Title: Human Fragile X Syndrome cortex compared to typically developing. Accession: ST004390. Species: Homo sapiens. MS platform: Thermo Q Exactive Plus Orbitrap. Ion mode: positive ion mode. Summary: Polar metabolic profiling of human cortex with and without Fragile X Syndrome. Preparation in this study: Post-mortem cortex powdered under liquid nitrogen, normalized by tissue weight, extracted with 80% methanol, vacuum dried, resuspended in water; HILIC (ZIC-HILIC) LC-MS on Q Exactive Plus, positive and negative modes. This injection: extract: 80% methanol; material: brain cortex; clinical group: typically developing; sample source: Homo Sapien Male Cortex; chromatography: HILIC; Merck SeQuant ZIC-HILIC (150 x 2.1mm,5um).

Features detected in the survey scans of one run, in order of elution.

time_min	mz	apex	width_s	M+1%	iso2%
3.75	124.076	1.4e5	51	-	-
3.75	127.123	1.3e5	26	-	-
3.75	130.065	1.1e5	68	-	-
3.75	150.077	8.4e4	26	-	-
3.75	108.081	7.8e4	19	-	-
3.75	155.082	6.6e4	19	-	-
3.75	128.954	6.1e4	33	-	-
3.75	127.087	6.1e4	36	-	-
3.75	165.139	6.1e4	19	-	-
3.75	729.354	4.9e4	10	-	-
3.77	294.145	4.9e5	55	14	-
3.77	214.099	1.2e5	85	-	-
3.77	277.199	1.1e5	131	-	-
3.77	167.082	9.0e4	25	-	-
3.77	218.084	8.7e4	52	-	-
3.77	172.146	6.0e4	16	-	-
3.79	221.095	3.5e5	62	-	-
3.79	74.072	3.2e5	19	-	-
3.79	70.066	1.5e5	7	-	-
3.79	313.133	1.3e5	29	-	-
3.79	178.035	8.0e4	41	-	-
3.79	241.180	6.9e4	58	-	-
3.82	180.088	5.4e5	33	-	-
3.82	357.213	2.2e5	98	-	-
3.82	279.134	1.6e5	59	-	-
3.82	240.142	1.3e5	64	-	-
3.82	127.050	6.8e4	19	-	-
3.82	420.331	5.0e4	10	-	-
3.84	188.071	8.6e5	27	14	-
3.84	100.112	6.8e5	140	-	-
3.84	146.060	1.0e5	33	-	-
3.84	230.152	1.0e5	62	-	-
3.84	122.060	8.5e4	19	-	-
3.84	122.027	6.5e4	46	-	-
3.87	150.055	8.9e5	22	-	-
3.87	312.130	8.4e5	30	-	-
3.87	326.207	4.4e5	108	-	-
3.87	253.118	4.0e5	61	-	-
3.87	98.060	3.9e5	25	-	-
3.87	230.248	3.7e5	51	17	-
3.87	283.103	2.5e5	29	-	-
3.87	70.066	1.9e5	26	-	-
3.87	284.197	1.8e5	79	-	-
3.87	85.077	1.8e5	14	-	-
3.87	153.139	1.3e5	12	-	-
3.87	101.108	1.3e5	25	-	-
3.87	241.093	9.4e4	17	-	-
3.87	183.149	8.2e4	32	-	-
3.87	128.143	7.3e4	13	-	-
3.87	178.115	5.1e4	7	-	-
3.89	168.066	8.7e5	22	12	-
3.89	212.084	9.8e4	66	-	-
3.89	302.196	8.0e4	30	-	-
3.89	316.284	7.3e4	68	-	-
3.89	251.137	6.9e4	22	-	-
3.89	172.043	5.4e4	13	-	-
3.91	188.038	8.9e5	38	-	-
3.91	100.076	4.8e5	6	-	-
3.91	124.039	3.9e5	39	-	-
3.91	73.077	3.1e5	19	-	-
3.91	242.113	2.4e5	64	-	-
3.91	330.165	8.2e4	17	-	-
3.91	182.081	6.6e4	20	-	-
3.91	144.081	6.5e4	22	-	-
3.91	308.091	5.3e4	22	-	-
3.94	119.086	4.5e5	13	-	-
3.94	423.260	2.8e5	69	-	-
3.94	504.264	1.4e5	27	-	-
3.94	75.056	1.3e5	16	-	-
3.94	183.095	8.9e4	19	-	-
3.94	189.132	7.3e4	20	-	-
3.94	306.145	6.7e4	33	-	-
3.94	172.133	6.6e4	25	-	-
3.96	214.091	6.3e5	91	-	-
3.96	327.210	9.8e4	62	-	-
3.96	427.255	8.6e4	72	-	-
3.96	163.097	8.2e4	59	-	-
3.96	408.234	5.6e4	19	-	-
3.99	209.102	4.5e5	66	15	-
3.99	304.129	4.3e5	35	25	-
3.99	227.102	1.6e5	53	-	-
3.99	91.030	1.0e5	153	-	-
3.99	233.087	7.4e4	33	-	-
3.99	387.223	6.9e4	58	-	-
3.99	190.033	5.8e4	16	-	-
4.01	119.086	4.6e5	16	-	-
4.01	113.035	3.8e5	17	-	-
4.01	313.085	2.5e5	32	-	-
4.01	254.102	1.9e5	29	-	-
4.01	276.126	1.6e5	55	-	-
4.01	202.053	1.5e5	35	-	-
4.01	102.055	1.3e5	94	-	-
4.01	373.321	8.5e4	78	-	-
4.01	286.085	7.2e4	29	-	-
4.01	270.157	6.8e4	16	-	-
4.01	248.022	5.2e4	16	-	-
4.01	169.061	4.5e4	12	-	-
4.03	72.081	8.4e5	36	-	-
4.03	280.129	3.4e5	45	16	-
4.03	316.186	2.3e5	69	-	-
4.03	208.097	9.9e4	30	-	-
4.03	313.176	9.2e4	66	-	-
4.03	320.181	6.3e4	7	-	-
4.03	145.134	6.0e4	23	-	-
4.03	180.069	4.8e4	10	-	-
4.06	286.176	2.4e5	74	-	-
4.06	139.063	1.1e5	30	-	-
4.06	290.171	1.1e5	43	-	-
4.06	190.120	8.7e4	30	-	-
4.06	331.197	8.3e4	37	-	-
4.06	424.263	8.3e4	33	-	-
4.06	369.213	7.6e4	23	-	-
4.06	139.075	5.9e4	30	-	-
4.06	116.062	5.1e4	9	-	-
4.08	105.954	1.8e5	13	-	-
4.08	383.228	1.7e5	39	-	-
4.08	269.101	1.4e5	27	-	-
4.08	235.075	1.3e5	48	-	-
4.08	254.159	6.0e4	14	-	-
4.08	162.058	5.9e4	7	-	-
4.11	286.139	7.6e5	35	16	-
4.11	236.091	4.4e5	32	-	-
4.11	125.071	3.7e5	30	-	-
4.11	134.060	2.5e5	40	-	-
4.11	323.106	2.0e5	67	-	-
4.11	220.129	1.4e5	13	-	-
4.11	112.112	9.3e4	144	-	-
4.11	82.066	8.8e4	42	-	-
4.11	336.671	8.2e4	35	-	-
4.11	217.118	7.9e4	10	-	-
4.11	215.094	6.8e4	68	-	-
4.13	439.193	1.9e5	17	-	-
4.13	445.228	1.5e5	20	-	-
4.13	214.144	1.3e5	19	-	-
4.13	373.208	1.3e5	45	-	-
4.13	572.813	1.2e5	27	61	-
4.13	180.102	9.4e4	66	-	-
4.13	284.160	9.1e4	45	-	-
4.13	479.191	7.4e4	22	-	-
4.13	215.102	6.5e4	33	-	-
4.16	211.105	4.4e5	46	17	-
4.16	258.110	2.4e5	22	-	-
4.16	134.021	1.7e5	9	-	-
4.16	324.091	1.4e5	37	-	-
4.16	258.074	1.3e5	35	-	-
4.16	173.128	1.2e5	43	-	-
4.16	295.069	1.0e5	16	-	-
4.16	417.376	1.0e5	71	-	-
4.16	182.190	9.3e4	13	-	-
4.16	178.115	8.9e4	13	-	-
4.16	291.143	5.7e4	10	-	-
4.16	183.149	5.6e4	13	-	-
4.16	109.076	5.2e4	7	-	-
4.16	170.085	5.2e4	16	-	-
4.18	128.071	3.4e5	56	-	-
4.18	251.106	3.3e5	35	-	-
4.18	160.043	3.0e5	45	-	-
4.18	187.108	2.5e5	23	-	-
4.18	169.097	2.4e5	23	-	-
4.18	203.111	1.3e5	36	-	-
4.18	246.134	1.0e5	14	-	-
4.18	469.203	1.0e5	14	-	-
4.18	177.041	1.0e5	22	-	-
4.18	289.033	9.9e4	13	-	-
4.18	212.087	9.7e4	10	-	-
4.18	296.135	9.1e4	16	-	-
4.18	302.111	8.9e4	30	-	-
4.18	405.179	8.4e4	25	-	-
4.18	131.118	8.2e4	84	-	-
4.18	162.076	7.9e4	37	-	-
4.18	305.124	6.9e4	27	-	-
4.18	76.022	6.7e4	22	-	-
4.20	229.064	5.4e5	29	-	-
4.20	168.069	3.4e5	6	-	-
4.20	183.186	2.9e5	10	-	-
4.20	172.112	2.6e5	13	-	-
4.20	201.123	2.5e5	32	-	-
4.20	240.086	2.2e5	25	-	-
4.20	156.042	1.3e5	9	-	-
4.20	85.077	1.3e5	7	-	-
4.20	301.139	1.2e5	25	-	-
4.20	111.056	1.1e5	117	-	-
4.20	197.128	9.7e4	46	-	-
4.20	99.056	9.5e4	16	-	-
4.20	245.118	7.5e4	17	-	-
4.20	95.024	7.4e4	10	-	-
4.20	149.046	4.7e4	7	-	-
4.23	212.103	3.7e5	78	-	-
4.23	343.197	2.6e5	65	-	-
4.23	273.059	1.8e5	19	-	-
4.23	114.038	1.1e5	49	-	-
4.23	269.211	1.1e5	147	-	-
4.23	513.218	9.2e4	16	-	-
4.25	184.097	5.1e5	39	13	-
4.25	178.053	3.2e5	43	-	-
4.25	136.031	1.5e5	24	-	-
4.25	158.027	7.5e4	25	-	-
4.25	454.754	7.2e4	19	-	-
4.25	105.074	6.0e4	20	-	-
4.25	113.110	5.9e4	13	-	-
